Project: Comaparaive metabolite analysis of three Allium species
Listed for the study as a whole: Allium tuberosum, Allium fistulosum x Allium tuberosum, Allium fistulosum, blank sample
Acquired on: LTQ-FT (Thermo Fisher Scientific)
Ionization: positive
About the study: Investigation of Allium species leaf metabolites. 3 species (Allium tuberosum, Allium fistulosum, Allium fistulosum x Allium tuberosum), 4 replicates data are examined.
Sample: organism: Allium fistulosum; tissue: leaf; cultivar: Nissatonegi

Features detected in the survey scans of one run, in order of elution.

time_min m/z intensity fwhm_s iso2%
20.93 539.621 2.4e4 11 -
20.93 282.101 1.6e4 37 -
20.96 609.289 7.3e4 14 -
20.96 190.071 1.2e4 40 -
20.99 241.074 3.5e4 40 -
20.99 811.377 2.1e4 26 -
21.02 227.983 1.8e4 72 -
21.05 142.097 5.4e4 46 -
21.05 818.412 2.0e4 19 -
21.05 526.966 1.7e4 13 -
21.08 306.999 6.7e4 109 -
21.08 987.148 4.5e4 7 -
21.08 514.591 4.4e4 7 -
21.08 810.433 4.1e4 70 -
21.16 266.232 4.5e4 105 -
21.16 207.159 1.1e4 20 -
21.19 376.042 3.4e4 190 -
21.19 382.029 1.5e4 31 -
21.21 625.275 1.1e4 13 -
21.27 613.598 2.5e4 29 -
21.27 470.126 1.6e4 15 -
21.30 470.100 5.3e4 17 -
21.30 963.181 2.1e4 7 -
21.33 283.031 2.6e4 10 -
21.33 471.096 1.9e4 10 -
21.33 609.309 1.1e4 34 -
21.35 987.148 4.3e4 5 -
21.38 195.088 2.3e4 29 -
21.38 480.157 2.1e4 78 -
21.38 376.032 1.6e4 77 -
21.44 538.228 8.4e4 9 -
21.44 621.126 6.1e4 9 -
21.47 419.190 1.5e4 25 -
21.53 142.098 4.3e4 11 -
21.53 628.194 2.6e4 64 -
21.53 350.217 2.3e4 12 -
21.53 428.041 1.2e4 32 -
21.56 610.294 2.5e4 15 -
21.56 195.088 2.3e4 41 -
21.56 432.020 2.0e4 34 -
21.56 470.357 1.5e4 13 -
21.60 561.125 1.9e4 14 -
21.60 182.985 1.0e4 23 -
21.63 490.228 6.6e4 8 -
21.63 568.147 4.7e4 8 -
21.63 603.205 3.7e4 8 -
21.63 377.042 3.6e4 12 -
21.63 558.585 3.0e4 34 -
21.63 539.605 1.6e4 15 -
21.66 241.074 4.4e4 41 -
21.66 539.617 1.9e4 23 -
21.70 1081.301 4.4e4 6 -
21.70 190.071 1.6e4 43 -
21.73 810.895 4.1e4 12 -
21.73 235.183 2.7e4 15 -
21.73 676.095 2.5e4 8 -
21.73 359.751 2.0e4 43 -
21.73 269.813 1.9e4 18 -
21.73 812.416 1.8e4 57 -
21.73 236.164 1.6e4 41 -
21.76 613.932 2.9e4 10 -
21.79 628.129 4.4e4 11 -
21.79 309.191 2.6e4 8 -
21.79 818.412 2.2e4 46 -
21.82 503.248 4.0e4 8 -
21.82 302.020 2.9e4 35 -
21.82 208.082 1.7e4 57 -
21.89 1119.724 4.3e4 241 -
21.89 829.339 2.4e4 10 -
21.95 1081.301 6.8e4 8 -
21.95 810.447 1.7e4 77 -
21.95 242.074 1.0e4 10 -
21.99 376.042 3.5e4 37 -
21.99 518.111 1.3e4 16 -
22.02 249.206 3.6e4 120 -
22.02 359.747 1.8e4 34 -
22.02 435.259 1.8e4 20 -
22.05 583.119 3.8e4 8 -
22.05 282.100 2.2e4 25 -
22.05 539.614 1.9e4 17 -
22.05 526.966 1.5e4 23 -
22.09 540.946 3.3e4 33 -
22.12 269.138 3.6e4 8 -
22.12 628.129 3.2e4 14 -
22.15 142.097 5.0e4 34 -
22.15 412.066 3.9e4 9 -
22.21 307.000 5.8e4 13 -
22.21 215.849 1.6e4 26 -
22.24 241.075 4.7e4 11 -
22.24 333.103 1.8e4 52 -
22.24 269.809 1.8e4 29 -
22.27 249.206 3.2e4 11 -
22.27 224.185 1.7e4 73 -
22.30 282.101 1.8e4 11 -
22.30 198.185 1.4e4 44 -
22.30 380.022 1.2e4 60 -
22.34 609.260 4.5e4 69 -
22.34 302.020 3.4e4 112 -
22.37 609.289 7.5e4 22 -
22.37 810.949 1.8e4 152 -
22.37 380.036 1.7e4 51 -
22.37 818.412 1.6e4 13 -
22.37 223.064 1.0e4 9 -
22.40 306.999 6.8e4 53 -
22.40 350.217 3.9e4 7 -
22.40 376.042 2.9e4 11 -
22.40 518.111 2.4e4 13 -
22.40 1147.754 1.5e4 15 -
22.43 506.202 6.9e4 7 -
22.43 354.067 6.1e4 7 -
22.43 337.041 5.3e4 9 -
22.43 249.206 3.8e4 34 -
22.43 628.130 3.3e4 7 -
22.46 523.217 5.3e4 7 -
22.46 266.232 3.8e4 9 -
22.46 431.118 2.5e4 13 -
22.49 611.160 5.5e4 10 -
22.52 435.258 2.2e4 10 -
22.52 610.304 1.3e4 19 -
22.55 949.260 5.6e4 8 -
22.59 195.088 2.3e4 76 -
22.62 660.101 7.8e4 10 -
22.62 558.919 2.8e4 40 -
22.62 428.045 1.1e4 16 -
22.65 487.088 5.6e4 14 -
22.65 634.141 4.8e4 12 -
22.65 540.946 3.1e4 89 -
22.69 371.206 6.6e4 8 -
22.69 241.075 5.6e4 12 -
22.69 142.097 4.8e4 32 -
22.69 610.294 2.3e4 63 -
22.69 470.357 1.6e4 51 -
22.72 558.585 3.6e4 8 -
22.75 810.343 1.5e4 75 -
22.78 812.417 2.0e4 21 -
22.78 235.176 1.6e4 173 -
22.82 810.934 3.6e4 220 -
22.82 818.411 1.9e4 15 -
22.82 378.025 1.9e4 49 -
22.82 613.933 1.5e4 26 -
22.85 376.042 3.1e4 18 -
22.85 533.217 1.9e4 13 -
22.88 316.070 4.2e4 9 -
22.88 236.114 1.1e4 29 -
22.88 610.304 1.0e4 26 -
22.94 223.015 1.5e4 36 -
22.97 419.190 2.4e4 33 -
22.97 613.598 1.4e4 15 -
22.97 526.966 1.3e4 26 -
22.97 502.094 1.3e4 31 -
23.00 236.164 1.8e4 11 -
23.00 609.216 1.4e4 16 -
23.03 142.097 4.9e4 22 -
23.03 503.191 4.6e4 9 -
23.03 810.875 3.4e4 308 -
23.03 1103.700 1.8e4 16 -
23.03 294.263 1.5e4 17 -
23.06 376.028 2.3e4 110 -
23.06 578.311 1.9e4 107 -
23.09 377.041 4.9e4 438 -
23.09 376.042 3.5e4 9 -
23.09 221.067 3.0e4 15 -
23.12 306.999 6.5e4 20 -
23.12 249.206 3.0e4 24 -
23.12 534.052 2.0e4 17 -
23.15 591.170 3.3e4 7 -
23.18 142.098 4.1e4 11 -
23.18 543.594 3.9e4 9 -
23.18 991.287 1.8e4 7 -
23.21 1045.153 6.7e4 7 -
23.21 221.066 6.5e4 16 -
23.21 203.056 3.6e4 11 -
23.21 362.018 2.2e4 9 -
23.21 829.340 2.2e4 13 -
23.21 440.026 1.8e4 16 -
23.21 224.186 1.3e4 11 -
23.24 266.232 3.9e4 8 -
23.24 309.997 1.3e4 14 -
23.27 818.413 1.6e4 28 -
23.27 628.217 1.2e4 11 -
23.31 812.419 2.2e4 47 -
23.34 634.141 5.4e4 7 -
23.34 225.148 2.1e4 7 -
23.34 598.271 2.0e4 9 -
23.37 945.313 2.9e4 7 -
23.37 1120.729 1.4e4 26 -
23.39 556.000 3.5e4 7 -
23.39 610.295 2.8e4 65 -
23.39 502.087 2.7e4 18 -
23.39 477.992 2.5e4 9 -
23.42 534.218 3.4e4 10 -
23.42 540.612 3.2e4 17 -
23.42 504.096 2.8e4 11 -
23.42 558.919 2.5e4 14 -
23.45 811.375 1.7e4 56 -
23.48 609.310 1.6e4 69 -
23.48 190.071 1.3e4 48 -
23.52 241.074 7.7e4 39 -
23.52 388.233 5.7e4 8 -
23.52 390.249 4.7e4 8 -
23.52 243.071 1.6e4 36 -
23.55 609.217 4.3e4 8 -
23.55 249.206 3.4e4 27 -
23.55 382.029 2.1e4 49 -
23.59 241.075 6.8e4 17 -
23.59 358.061 1.1e4 20 -
23.59 241.077 1.1e4 12 -
23.62 308.000 1.7e4 23 -
23.65 810.935 3.9e4 27 -
23.65 224.186 2.0e4 31 -
23.69 378.039 3.7e4 33 -
23.69 536.101 2.8e4 8 -
23.72 609.291 8.6e4 66 -
23.72 578.312 1.3e4 25 -
23.76 624.261 7.2e4 9 -
23.76 647.766 5.2e4 9 -
23.76 975.241 4.0e4 15 -
23.76 1228.593 3.2e4 7 -
23.76 739.428 2.9e4 11 -
23.76 190.071 2.0e4 30 -
23.79 249.206 4.0e4 21 -
23.79 810.381 3.5e4 31 -
23.79 633.253 2.3e4 11 -
23.79 811.453 1.1e4 15 -
23.83 142.097 5.1e4 11 -
23.83 380.025 1.1e4 13 -
23.87 512.162 8.2e4 9 -
23.87 315.093 4.2e4 68 -
23.87 470.357 1.9e4 17 -
23.87 428.041 1.8e4 105 -
23.90 239.212 1.2e4 13 -
23.94 1005.252 7.9e4 11 -
23.94 599.060 7.5e4 9 -
23.94 664.099 2.0e4 23 -
23.97 632.126 3.6e4 17 -
24.01 698.785 7.0e4 10 -
24.01 1295.540 5.8e4 10 -
24.01 645.285 3.6e4 8 -
24.01 611.168 2.0e4 95 -
24.01 376.046 1.5e4 39 -
24.05 885.487 6.2e4 12 -
24.05 1178.449 6.0e4 10 -
24.05 1179.544 5.8e4 10 -
24.05 221.067 3.7e4 10 -
24.05 1212.601 3.6e4 10 -
24.05 198.185 2.2e4 29 -
24.05 309.998 1.5e4 20 -
24.08 1113.088 7.9e4 8 -
24.08 350.218 7.4e4 10 -
24.08 142.098 5.8e4 14 -
24.08 739.427 3.7e4 10 -
24.08 376.031 2.2e4 77 -
24.08 469.348 2.1e4 20 -
24.08 431.080 1.9e4 41 -
24.11 718.333 6.4e4 9 -
24.11 1067.085 5.3e4 6 -
24.11 315.093 5.3e4 28 -
24.11 572.255 5.1e4 9 -
24.11 249.206 4.4e4 18 -
24.11 195.088 3.2e4 45 -
24.11 378.040 2.8e4 12 -
24.11 432.021 2.1e4 39 -
24.14 572.764 5.6e4 11 -
24.14 571.756 4.3e4 9 -
24.14 610.275 3.9e4 20 -
24.14 572.771 2.5e4 10 -
24.14 208.082 2.5e4 37 -
24.20 142.098 3.8e4 10 -
24.20 242.074 1.7e4 37 -
24.24 433.116 3.4e4 10 -
24.31 1018.562 6.4e4 15 -
24.31 810.400 5.9e4 41 -
24.31 249.206 4.3e4 17 -
24.31 463.131 2.1e4 26 -
24.31 544.120 1.6e4 14 -
24.34 1047.510 7.3e4 10 -
24.34 545.232 5.7e4 8 -
24.34 1095.264 4.8e4 8 -
24.34 190.071 2.6e4 30 -
24.34 387.015 2.3e4 96 -
24.38 333.104 3.0e4 62 -
24.38 223.015 1.4e4 45 -
24.41 886.489 7.3e4 10 -
24.48 457.207 5.6e4 8 -
24.48 1125.272 3.4e4 8 -
24.48 664.098 1.9e4 8 -
24.48 380.023 1.2e4 10 -
24.51 1022.278 3.2e4 8 -
24.55 377.041 5.2e4 109 -
24.55 810.434 4.8e4 39 -
24.55 818.914 1.5e4 10 -
24.58 759.452 6.1e4 8 -
24.58 302.020 3.2e4 15 -
24.61 333.103 3.0e4 59 -
24.61 308.000 2.2e4 21 -
24.61 391.284 1.7e4 54 -
24.61 609.241 1.2e4 46 -
24.64 499.724 7.9e4 9 -
24.64 1003.419 7.6e4 11 -
24.64 469.354 5.6e4 281 -
24.64 1210.595 4.3e4 7 -
24.64 224.185 2.0e4 27 -
24.64 182.985 1.5e4 32 -
24.64 376.046 1.3e4 23 -
24.67 357.062 7.4e4 169 -
24.67 558.920 2.3e4 7 -
24.67 811.436 2.1e4 156 -
24.67 378.029 1.2e4 22 -
24.70 142.097 4.5e4 17 -
24.70 294.264 2.0e4 11 -
24.74 818.412 1.8e4 25 -
24.74 609.310 1.2e4 46 -
24.80 609.261 4.9e4 36 -
24.86 812.418 2.4e4 103 -
24.86 1120.730 2.0e4 15 -
24.86 359.752 1.9e4 12 -
24.86 316.093 1.8e4 22 -
24.89 676.166 3.9e4 17 -
24.89 540.946 2.6e4 60 -
24.89 432.020 1.8e4 45 -
24.89 470.357 1.6e4 38 -
24.89 810.344 1.5e4 57 -
24.89 222.016 1.3e4 24 -
24.93 1193.594 7.2e4 8 -
24.93 223.015 1.9e4 29 -
24.93 224.014 1.0e4 17 -
24.96 269.809 2.0e4 30 -
24.96 264.090 1.2e4 17 -
24.99 142.097 3.8e4 6 -
24.99 578.310 1.9e4 15 -
25.05 1125.270 5.6e4 8 -
25.08 474.233 8.5e4 10 -
25.08 427.041 6.8e4 86 -
25.08 664.097 1.9e4 10 -
25.08 239.212 1.4e4 13 -
25.08 378.043 1.1e4 8 -
25.12 282.101 4.5e4 111 -
25.15 357.061 8.4e4 33 -
25.15 302.020 2.7e4 37 -
25.15 190.071 2.3e4 52 -
25.15 215.850 1.5e4 25 -
25.18 142.097 4.6e4 64 -
25.18 539.614 2.1e4 32 -
25.18 179.875 1.6e4 13 -
25.21 544.127 4.9e4 15 -
25.21 554.168 2.9e4 9 -
25.24 476.248 3.1e4 7 -
25.27 306.999 5.6e4 63 -
25.27 460.033 2.2e4 75 -
25.30 431.080 2.4e4 58 -
25.30 358.061 1.8e4 25 -
25.33 609.260 4.8e4 17 -
25.33 1045.558 2.2e4 6 -
25.33 428.041 1.7e4 38 -
25.33 1118.686 1.2e4 18 -
25.33 386.020 1.2e4 22 -
25.33 357.065 1.2e4 11 -
25.36 566.078 7.7e4 11 -
25.36 634.141 5.5e4 43 -
25.38 269.813 1.8e4 37 -
25.38 182.985 1.7e4 24 -
25.38 486.147 1.4e4 11 -
25.38 222.016 1.3e4 25 -
25.44 539.620 2.7e4 32 -
25.44 307.999 1.5e4 12 -
25.44 264.090 1.5e4 21 -
25.46 425.238 3.8e4 7 -
25.49 442.264 8.6e4 7 -
25.49 454.119 1.8e4 10 -
25.49 215.851 1.6e4 19 -
25.49 636.137 1.4e4 13 -
25.49 610.260 1.3e4 26 -
25.49 609.310 1.2e4 67 -
25.52 1031.541 3.1e4 10 -
25.55 810.433 4.8e4 43 -
25.55 460.033 1.6e4 18 -
25.58 249.206 3.1e4 33 -
25.58 359.752 1.9e4 15 -
25.61 236.184 3.9e4 14 -
25.64 142.098 3.0e4 7 -
25.64 558.584 2.7e4 13 -
25.64 376.032 1.8e4 63 -
25.64 470.357 1.6e4 43 -
25.64 221.066 1.1e4 16 -
25.67 419.440 1.1e4 16 -
25.70 473.110 4.2e4 11 -
25.70 419.191 4.0e4 13 -
25.70 359.746 2.1e4 43 -
25.70 499.058 1.6e4 10 -
25.73 436.217 5.1e4 13 -
25.73 236.184 4.4e4 14 -
25.73 378.029 1.6e4 35 -
25.76 810.344 1.8e4 41 -
25.80 578.311 2.0e4 28 -
25.80 544.136 1.2e4 15 -
25.83 534.052 2.1e4 24 -
25.83 431.080 1.6e4 14 -
25.83 198.185 1.5e4 14 -
25.90 377.041 5.5e4 103 -
25.90 541.280 2.2e4 38 -
